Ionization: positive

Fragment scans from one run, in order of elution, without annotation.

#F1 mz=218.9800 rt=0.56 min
218.9834 <100.00> 190.9883 <18.66> 200.9726 <13.15> 134.9987 <3.27> 162.9936 <3.14> 84.9597 <2.59>
172.9775 <2.30> 172.9428 <1.47> 153.0092 <1.17> 190.9539 <1.05> 181.9653 <1.00> 182.9609 <0.90>
116.9881 <0.89> 128.0190 <0.80> 154.9323 <0.69>

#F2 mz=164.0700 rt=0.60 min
100.0242 <100.00> 118.0347 <30.35> 82.0138 <15.71> 123.0401 <8.15> 141.0507 <3.35> 146.0294 <2.56>

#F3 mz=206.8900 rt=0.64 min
80.9479 <100.00> 90.9765 <5.27> 189.1011 <4.87> 189.1379 <4.76> 163.0863 <2.30>

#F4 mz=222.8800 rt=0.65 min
164.9203 <100.00> 205.1333 <15.22> 96.9216 <2.59> 205.0967 <2.39>

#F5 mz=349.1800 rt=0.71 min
80.9479 <100.00> 164.9203 <85.06> 349.1817 <61.82> 222.8789 <24.80> 82.9450 <6.02> 290.7865 <5.85>
232.8295 <3.67> 280.8374 <3.00> 280.8975 <2.51> 232.9079 <2.48> 96.9216 <2.33>

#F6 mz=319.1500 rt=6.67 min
319.1519 <100.00> 301.1787 <29.15> 301.1426 <27.20> 273.1479 <26.95> 147.0799 <25.95> 81.0698 <24.94>
255.1371 <18.53> 177.0904 <17.64> 283.1682 <17.50> 145.1007 <15.56> 213.1271 <15.50> 171.1170 <15.36>
119.0851 <15.26> 93.0696 <14.18> 149.0956 <14.10> 185.1320 <13.99> 107.0854 <13.83> 105.0695 <13.73>
259.1318 <13.51> 95.0853 <13.34> 159.0800 <13.23> 287.1013 <13.10>

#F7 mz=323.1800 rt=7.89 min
323.1839 <100.00> 305.1737 <61.00> 291.2504 <58.81> 287.1634 <48.64> 259.1686 <46.21> 138.1277 <45.00>
95.0853 <41.17> 107.0853 <38.10> 119.0853 <38.00> 139.1306 <34.36> 109.0646 <34.12> 159.1169 <32.62>
123.0802 <31.93> 109.1010 <30.45> 145.1009 <29.95> 245.1526 <29.74> 93.0697 <28.64> 175.1107 <28.02>
269.1526 <26.67> 121.1011 <26.31> 306.1761 <25.67> 149.0956 <24.98>

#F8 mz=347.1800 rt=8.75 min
347.1824 <100.00> 329.1735 <21.23> 135.0802 <20.28> 329.2105 <16.97> 301.1785 <16.15> 81.0698 <13.12>
283.1687 <12.10> 311.1632 <11.60> 95.0854 <11.55> 107.0854 <11.47> 109.0646 <10.11> 93.0699 <10.03>
133.1009 <9.91> 159.1164 <9.75> 163.1114 <9.52> 119.0853 <9.36> 121.1010 <9.23> 95.0490 <9.20>
109.1010 <9.00> 123.0802 <8.53> 105.0695 <8.50> 161.0958 <8.23>

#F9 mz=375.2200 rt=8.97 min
357.2049 <100.00> 95.0852 <92.18> 81.0697 <77.11> 107.0853 <76.03> 109.1009 <71.54> 105.0697 <69.94>
145.1008 <69.52> 119.0852 <68.21> 93.0696 <61.14> 339.1944 <59.08> 109.0645 <57.21> 133.1011 <56.79>
135.0797 <56.60> 97.0646 <54.92> 121.1012 <52.95> 159.1163 <48.41> 149.0956 <46.89> 171.1163 <45.32>
187.1113 <45.01> 147.1171 <43.49> 121.0645 <43.47> 229.1580 <43.42>

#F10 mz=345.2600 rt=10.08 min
93.0698 <100.00> 95.0853 <99.21> 121.1009 <98.58> 81.0698 <91.01> 107.0853 <90.62> 133.1010 <86.04>
327.1945 <79.97> 109.0646 <66.29> 109.1009 <65.58> 113.0959 <64.91> 119.0854 <64.79> 105.0697 <64.12>
159.1168 <62.62> 147.1170 <61.79> 277.2164 <59.42> 145.1008 <56.66> 327.2314 <56.07> 131.0854 <55.28>
125.0960 <53.75> 161.0957 <52.29> 157.1009 <52.01> 111.0802 <48.70>

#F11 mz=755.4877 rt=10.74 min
755.4938 <100.00> 221.1533 <95.61> 663.4232 <95.02> 203.1429 <92.72> 149.0960 <89.60> 165.0908 <83.59>
329.2112 <73.97> 121.1009 <69.73> 119.0852 <67.58> 157.1008 <61.52> 107.0854 <59.81> 145.1009 <58.15>
143.0853 <57.52> 147.0802 <55.81> 105.0696 <53.47> 184.0733 <53.08> 195.1165 <52.73> 171.1165 <48.75>
163.1110 <46.48> 133.1007 <44.78> 93.0694 <44.17> 183.1167 <41.55>
